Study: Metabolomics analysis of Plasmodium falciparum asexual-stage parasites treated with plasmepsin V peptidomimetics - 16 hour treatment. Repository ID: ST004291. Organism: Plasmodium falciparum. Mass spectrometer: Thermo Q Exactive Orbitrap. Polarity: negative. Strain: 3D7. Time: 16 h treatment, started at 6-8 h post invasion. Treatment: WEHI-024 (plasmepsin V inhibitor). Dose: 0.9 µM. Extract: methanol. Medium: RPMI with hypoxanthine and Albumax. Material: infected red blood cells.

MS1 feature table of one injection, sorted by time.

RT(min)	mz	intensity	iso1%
4.21	338.334	2.5e5	-
4.21	371.125	1.3e5	-
4.21	830.499	9.6e4	-
4.22	344.134	5.4e4	-
4.24	791.596	1.7e5	-
4.24	932.585	1.2e5	-
4.24	801.510	1.1e5	-
4.24	526.292	1.1e5	-
4.24	716.464	5.9e4	-
4.25	487.346	2.4e5	-
4.25	359.125	1.1e5	-
4.25	222.077	9.2e4	-
4.25	841.550	8.7e4	-
4.27	572.342	2.0e5	-
4.27	116.934	1.7e5	-
4.27	188.957	1.7e5	-
4.28	330.120	1.2e5	-
4.28	226.181	8.9e4	-
4.30	173.118	2.9e5	-
4.30	736.541	1.6e5	-
4.30	613.393	1.6e5	-
4.30	327.117	1.5e5	-
4.30	559.815	1.3e5	-
4.31	690.323	2.4e5	43
4.31	586.364	2.0e5	-
4.31	437.267	1.5e5	-
4.31	238.595	1.4e5	-
4.31	424.344	1.3e5	-
4.31	426.359	1.1e5	-
4.31	143.035	8.3e4	-
4.31	250.037	8.0e4	-
4.31	856.512	7.3e4	-
4.33	606.340	2.4e5	42
4.33	464.315	1.2e5	-
4.33	91.177	1.1e5	-
4.33	485.265	8.3e4	-
4.34	341.114	1.7e5	-
4.34	327.135	1.4e5	-
4.34	571.335	1.1e5	-
4.36	484.328	1.9e5	21
4.36	666.325	1.7e5	24
4.36	165.041	1.3e5	-
4.36	163.077	1.2e5	-
4.36	545.314	8.8e4	-
4.36	510.343	8.5e4	-
4.36	228.951	8.3e4	-
4.37	459.250	1.3e5	-
4.37	435.252	1.2e5	-
4.37	592.310	8.6e4	-
4.39	570.334	3.3e5	-
4.39	480.309	2.0e5	-
4.39	474.261	1.3e5	41
4.39	187.098	1.1e5	-
4.39	498.261	9.8e4	-
4.39	474.344	7.6e4	-
4.40	476.278	2.3e5	17
4.40	662.291	2.2e5	-
4.40	604.325	2.1e5	42
4.40	409.235	1.9e5	20
4.40	277.018	1.8e5	-
4.40	195.079	1.5e5	-
4.40	381.203	1.5e5	-
4.40	568.363	1.3e5	-
4.40	684.273	1.3e5	-
4.40	436.284	1.1e5	-
4.40	746.273	1.1e5	-
4.40	641.313	1.1e5	-
4.40	502.292	1.0e5	-
4.40	351.033	9.4e4	-
4.40	541.334	9.4e4	-
4.40	481.232	9.1e4	-
4.40	470.289	8.7e4	-
4.40	368.884	8.4e4	-
4.40	160.098	8.0e4	-
4.40	122.000	7.8e4	-
4.40	568.317	7.4e4	-
4.40	570.379	6.9e4	-
4.42	457.234	1.4e5	-
4.42	584.260	1.3e5	-
4.44	544.309	3.5e5	-
4.44	578.309	3.0e5	36
4.44	542.346	1.9e5	-
4.44	554.310	1.1e5	-
4.44	863.568	9.3e4	-
4.44	664.307	9.0e4	-
4.45	688.307	1.5e5	-
4.45	527.318	9.7e4	-
4.45	566.293	7.7e4	-
4.47	540.331	2.5e5	-
4.47	558.331	2.1e5	-
4.47	271.167	1.9e5	-
4.48	192.067	2.7e5	-
4.48	431.218	1.7e5	-
4.48	542.309	1.4e5	-
4.48	299.104	1.2e5	-
4.50	357.083	2.5e5	-
4.50	526.318	2.0e5	-
4.50	397.075	1.0e5	-
4.50	512.299	8.7e4	-
4.50	558.243	7.0e4	-
4.51	122.958	1.2e5	-
4.51	353.112	1.1e5	-
4.51	463.047	7.9e4	-
4.53	268.606	1.3e5	-
4.53	206.960	9.6e4	-
4.53	188.905	9.3e4	-
4.53	122.949	6.8e4	-
4.54	667.925	1.3e5	83
4.54	228.161	1.1e5	-
4.54	165.092	9.3e4	-
4.54	96.970	7.4e4	-
4.56	141.092	3.2e5	-
4.56	127.077	2.3e5	-
4.56	271.108	1.8e5	-
4.56	213.113	1.7e5	-
4.56	167.108	1.5e5	-
4.56	224.056	1.3e5	-
4.56	215.129	1.3e5	-
4.56	405.263	1.2e5	-
4.56	239.140	1.2e5	-
4.56	262.606	9.7e4	-
4.56	203.129	7.5e4	-
4.57	260.591	1.6e5	-
4.57	153.092	1.3e5	-
4.57	210.041	9.9e4	-
4.57	701.521	8.5e4	-
4.59	120.046	1.8e5	-
4.59	526.220	1.2e5	-
4.60	145.087	1.8e5	-
4.60	194.082	1.2e5	-
4.62	761.482	3.4e5	-
4.62	241.145	3.3e5	-
4.62	699.480	3.2e5	-
4.62	136.040	2.9e5	-
4.62	196.062	2.8e5	-
4.62	201.113	2.6e5	-
4.62	193.051	2.5e5	-
4.62	154.087	2.3e5	-
4.62	667.423	2.1e5	-
4.62	783.465	1.6e5	-
4.62	183.103	1.5e5	-
4.62	175.098	1.3e5	-
4.62	185.118	1.3e5	-
4.62	373.140	1.3e5	-
4.62	361.140	1.2e5	-
4.62	227.092	1.2e5	-
4.62	254.590	9.0e4	-
4.62	243.124	7.9e4	-
4.62	763.507	7.6e4	-
4.64	112.986	3.2e5	-
4.64	189.113	3.1e5	-
4.64	143.071	3.0e5	-
4.64	557.293	2.9e5	-
4.64	173.082	2.9e5	-
4.64	256.083	2.8e5	-
4.64	185.082	2.5e5	-
4.64	639.344	2.4e5	-
4.64	129.056	2.1e5	-
4.64	159.066	1.9e5	-
4.64	159.103	1.9e5	-
4.64	157.051	1.9e5	-
4.64	217.108	1.8e5	-
4.64	169.087	1.8e5	-
4.64	171.066	1.7e5	-
4.64	260.053	1.7e5	-
4.64	152.535	1.6e5	-
4.64	199.098	1.6e5	-
4.64	259.118	1.5e5	-
4.64	569.264	1.5e5	-
4.64	215.092	1.5e5	-
4.64	510.187	1.3e5	-
4.64	227.129	1.2e5	-
4.64	619.295	1.2e5	-
4.65	101.061	3.3e5	-
4.65	389.135	2.4e5	-
4.65	377.135	1.8e5	-
4.65	187.061	1.1e5	-
4.65	201.077	1.1e5	-
4.67	145.979	1.8e5	-
4.67	123.902	1.6e5	-
4.67	261.137	1.6e5	-
4.67	184.940	8.4e4	-
4.68	188.968	2.3e5	-
4.68	188.907	2.2e5	-
4.68	228.889	1.9e5	-
4.68	228.969	1.8e5	-
4.68	100.996	9.6e4	-
4.70	224.166	2.2e5	-
4.70	740.524	2.0e5	-
4.70	102.990	1.5e5	-
4.70	222.915	1.0e5	-
4.71	719.766	9.6e4	-
4.71	91.638	5.4e4	-
4.73	613.801	2.5e5	-
4.73	167.961	2.3e5	-
4.73	186.972	1.9e5	-
4.74	124.972	2.2e5	-
4.74	169.098	2.0e5	-
4.74	695.510	1.7e5	-
4.74	122.958	1.6e5	-
